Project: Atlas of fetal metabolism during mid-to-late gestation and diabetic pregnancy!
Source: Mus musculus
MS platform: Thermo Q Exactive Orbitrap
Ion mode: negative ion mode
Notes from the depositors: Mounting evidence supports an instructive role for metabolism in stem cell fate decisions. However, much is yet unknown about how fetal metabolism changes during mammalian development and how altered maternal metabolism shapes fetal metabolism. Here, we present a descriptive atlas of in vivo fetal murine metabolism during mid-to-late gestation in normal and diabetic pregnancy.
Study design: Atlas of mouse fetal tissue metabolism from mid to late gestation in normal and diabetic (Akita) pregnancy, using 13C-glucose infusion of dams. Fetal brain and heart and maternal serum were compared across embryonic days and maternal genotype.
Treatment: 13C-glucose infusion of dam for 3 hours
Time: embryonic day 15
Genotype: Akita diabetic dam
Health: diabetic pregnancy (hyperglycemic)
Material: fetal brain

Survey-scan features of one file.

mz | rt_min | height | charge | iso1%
102.018 | 9.32 | 6.7e4 | - | -
326.971 | 9.32 | 6.0e4 | - | -
368.997 | 9.32 | 5.3e4 | - | -
346.945 | 9.32 | 4.5e4 | - | -
522.037 | 9.32 | 3.8e4 | - | -
217.081 | 9.32 | 3.8e4 | - | -
289.113 | 9.38 | 2.2e5 | 1 | 19
195.959 | 9.38 | 2.0e5 | - | -
486.029 | 9.38 | 1.7e5 | 1 | 29
374.001 | 9.38 | 1.7e5 | - | -
182.011 | 9.38 | 1.5e5 | - | -
228.994 | 9.38 | 7.8e4 | - | -
195.998 | 9.38 | 7.8e4 | - | -
269.016 | 9.38 | 6.9e4 | - | -
80.963 | 9.38 | 6.6e4 | - | -
426.061 | 9.38 | 6.4e4 | - | -
123.990 | 9.38 | 6.3e4 | - | -
120.511 | 9.38 | 5.8e4 | - | -
685.001 | 9.38 | 4.8e4 | - | -
196.009 | 9.38 | 4.2e4 | - | -
151.979 | 9.38 | 4.0e4 | - | -
195.972 | 9.38 | 3.9e4 | - | -
206.011 | 9.38 | 3.0e4 | - | -
391.943 | 9.38 | 2.6e4 | - | -
663.019 | 9.38 | 2.6e4 | - | -
310.986 | 9.38 | 2.3e4 | - | -
568.053 | 9.43 | 2.1e5 | 1 | 35
571.063 | 9.43 | 1.6e5 | - | -
315.948 | 9.43 | 1.4e5 | - | -
403.983 | 9.43 | 1.0e5 | - | -
258.976 | 9.43 | 8.6e4 | - | -
195.952 | 9.43 | 7.0e4 | - | -
195.918 | 9.43 | 5.7e4 | - | -
413.925 | 9.43 | 5.5e4 | - | -
587.025 | 9.43 | 5.3e4 | - | -
293.133 | 9.43 | 4.5e4 | - | -
313.169 | 9.43 | 4.4e4 | - | -
183.999 | 9.43 | 4.3e4 | - | -
407.077 | 9.43 | 3.6e4 | - | -
128.983 | 9.43 | 3.4e4 | - | -
337.930 | 9.43 | 3.4e4 | - | -
622.075 | 9.43 | 2.7e4 | - | -
183.003 | 9.43 | 2.4e4 | - | -
196.020 | 9.48 | 2.6e5 | - | -
195.999 | 9.48 | 2.1e5 | - | -
149.984 | 9.48 | 2.1e5 | - | -
217.972 | 9.48 | 1.9e5 | - | -
414.970 | 9.48 | 1.5e5 | - | -
371.943 | 9.48 | 1.3e5 | - | -
491.043 | 9.48 | 1.3e5 | 1 | 19
335.155 | 9.48 | 1.3e5 | - | -
511.014 | 9.48 | 1.2e5 | - | -
106.979 | 9.48 | 1.2e5 | - | -
124.020 | 9.48 | 8.3e4 | - | -
182.970 | 9.48 | 7.8e4 | - | -
353.933 | 9.48 | 6.8e4 | - | -
607.101 | 9.48 | 6.5e4 | - | -
124.010 | 9.48 | 6.1e4 | - | -
152.021 | 9.48 | 5.3e4 | - | -
516.039 | 9.48 | 4.0e4 | - | -
101.003 | 9.48 | 3.9e4 | - | -
196.026 | 9.48 | 3.9e4 | - | -
122.997 | 9.48 | 3.4e4 | - | -
125.003 | 9.48 | 3.2e4 | - | -
273.995 | 9.48 | 3.1e4 | - | -
152.999 | 9.48 | 3.0e4 | - | -
124.009 | 9.48 | 2.8e4 | - | -
187.106 | 9.48 | 2.7e4 | - | -
702.983 | 9.53 | 1.8e5 | - | -
104.033 | 9.53 | 1.8e5 | - | -
196.989 | 9.53 | 1.8e5 | - | -
536.065 | 9.53 | 8.5e4 | - | -
403.928 | 9.53 | 6.7e4 | - | -
125.005 | 9.53 | 6.0e4 | - | -
665.210 | 9.53 | 5.8e4 | - | -
404.047 | 9.53 | 4.3e4 | - | -
724.960 | 9.53 | 4.2e4 | - | -
93.971 | 9.53 | 3.5e4 | - | -
139.013 | 9.53 | 3.1e4 | - | -
121.990 | 9.53 | 2.8e4 | - | -
264.471 | 9.59 | 2.4e5 | - | -
603.961 | 9.59 | 2.3e5 | 1 | 13
195.962 | 9.59 | 2.2e5 | - | -
196.022 | 9.59 | 1.7e5 | - | -
373.016 | 9.59 | 1.2e5 | - | -
545.964 | 9.59 | 8.8e4 | 1 | 23
276.979 | 9.59 | 8.6e4 | - | -
570.959 | 9.59 | 7.7e4 | 1 | 26
123.991 | 9.59 | 7.4e4 | - | -
565.956 | 9.59 | 6.2e4 | - | -
438.008 | 9.59 | 5.7e4 | - | -
151.981 | 9.59 | 4.9e4 | - | -
388.017 | 9.59 | 4.3e4 | - | -
723.908 | 9.59 | 3.6e4 | - | -
599.989 | 9.59 | 3.4e4 | - | -
252.990 | 9.59 | 3.2e4 | - | -
299.026 | 9.59 | 3.1e4 | - | -
717.071 | 9.59 | 2.7e4 | - | -
127.074 | 9.59 | 1.8e4 | - | -
114.018 | 9.59 | 1.6e4 | - | -
271.462 | 9.59 | 1.6e4 | - | -
516.969 | 9.64 | 2.5e5 | 2 | 44
158.995 | 9.64 | 1.8e5 | - | -
90.969 | 9.64 | 1.7e5 | - | -
134.045 | 9.64 | 1.4e5 | - | -
543.930 | 9.64 | 1.1e5 | - | -
196.063 | 9.64 | 8.6e4 | - | -
448.037 | 9.64 | 8.5e4 | - | -
506.023 | 9.64 | 8.5e4 | - | -
284.976 | 9.64 | 8.1e4 | - | -
506.110 | 9.64 | 7.2e4 | - | -
239.032 | 9.64 | 7.1e4 | - | -
158.923 | 9.64 | 7.0e4 | - | -
459.029 | 9.64 | 6.7e4 | - | -
549.933 | 9.64 | 6.1e4 | - | -
559.903 | 9.64 | 5.6e4 | - | -
524.957 | 9.64 | 4.8e4 | - | -
372.033 | 9.64 | 4.8e4 | - | -
271.998 | 9.64 | 4.3e4 | - | -
178.901 | 9.64 | 4.2e4 | - | -
195.914 | 9.64 | 3.3e4 | - | -
500.968 | 9.64 | 3.3e4 | - | -
126.497 | 9.64 | 3.2e4 | - | -
528.456 | 9.64 | 3.0e4 | - | -
392.900 | 9.64 | 2.8e4 | - | -
323.026 | 9.64 | 2.8e4 | - | -
338.986 | 9.64 | 2.5e4 | - | -
175.034 | 9.64 | 2.0e4 | - | -
232.978 | 9.64 | 2.0e4 | - | -
279.448 | 9.64 | 1.8e4 | - | -
131.069 | 9.64 | 1.5e4 | - | -
701.936 | 9.64 | 1.5e4 | - | -
467.041 | 9.69 | 1.5e5 | - | -
766.013 | 9.69 | 1.4e5 | 1 | 31
519.048 | 9.69 | 1.3e5 | - | -
263.034 | 9.69 | 1.2e5 | - | -
625.928 | 9.69 | 1.1e5 | 1 | 34
514.094 | 9.69 | 5.5e4 | - | -
462.039 | 9.69 | 5.5e4 | - | -
400.027 | 9.69 | 5.4e4 | - | -
787.990 | 9.69 | 4.9e4 | - | -
369.954 | 9.69 | 4.7e4 | - | -
308.976 | 9.69 | 4.3e4 | - | -
576.945 | 9.69 | 4.3e4 | - | -
317.097 | 9.69 | 4.3e4 | - | -
748.050 | 9.69 | 4.1e4 | - | -
383.986 | 9.69 | 3.1e4 | - | -
416.975 | 9.69 | 2.9e4 | - | -
260.123 | 9.69 | 2.9e4 | - | -
646.982 | 9.69 | 2.8e4 | - | -
583.961 | 9.69 | 2.7e4 | - | -
254.989 | 9.69 | 2.6e4 | - | -
781.451 | 9.69 | 2.6e4 | - | -
641.908 | 9.69 | 2.3e4 | - | -
645.917 | 9.69 | 2.1e4 | - | -
113.022 | 9.69 | 1.8e4 | - | -
171.075 | 9.69 | 1.4e4 | - | -
381.982 | 9.74 | 2.1e5 | - | -
182.990 | 9.74 | 9.2e4 | - | -
135.046 | 9.74 | 6.1e4 | - | -
742.063 | 9.74 | 5.4e4 | - | -
160.960 | 9.74 | 5.0e4 | - | -
378.978 | 9.74 | 4.7e4 | - | -
339.034 | 9.74 | 4.6e4 | - | -
203.029 | 9.74 | 4.5e4 | - | -
406.027 | 9.74 | 4.5e4 | - | -
135.022 | 9.74 | 4.4e4 | - | -
295.022 | 9.74 | 4.2e4 | - | -
373.097 | 9.74 | 4.1e4 | - | -
131.044 | 9.74 | 3.5e4 | - | -
275.086 | 9.74 | 3.4e4 | - | -
182.928 | 9.74 | 2.8e4 | - | -
359.003 | 9.74 | 2.5e4 | - | -
750.113 | 9.74 | 2.3e4 | - | -
211.014 | 9.74 | 2.1e4 | - | -
454.973 | 9.74 | 2.1e4 | - | -
309.504 | 9.74 | 1.9e4 | - | -
336.997 | 9.74 | 1.7e4 | - | -
349.052 | 9.80 | 4.4e4 | - | -
407.050 | 9.80 | 4.0e4 | - | -
281.002 | 9.80 | 2.9e4 | - | -
249.148 | 9.80 | 2.6e4 | - | -
550.937 | 9.80 | 2.4e4 | - | -
565.912 | 9.80 | 2.1e4 | - | -
363.017 | 9.80 | 1.8e4 | - | -
393.005 | 9.85 | 1.2e5 | 1 | 16
182.936 | 9.85 | 1.0e5 | - | -
274.139 | 9.85 | 6.9e4 | - | -
254.032 | 9.85 | 4.1e4 | - | -
647.912 | 9.85 | 3.9e4 | - | -
566.119 | 9.85 | 3.2e4 | - | -
302.145 | 9.85 | 2.9e4 | - | -
272.043 | 9.85 | 2.6e4 | - | -
243.061 | 9.85 | 2.2e4 | - | -
388.963 | 9.85 | 2.0e4 | - | -
341.106 | 9.85 | 1.9e4 | - | -
180.950 | 9.85 | 1.7e4 | - | -
331.069 | 9.85 | 1.6e4 | - | -
461.024 | 9.90 | 1.4e5 | - | -
118.997 | 9.90 | 1.2e5 | - | -
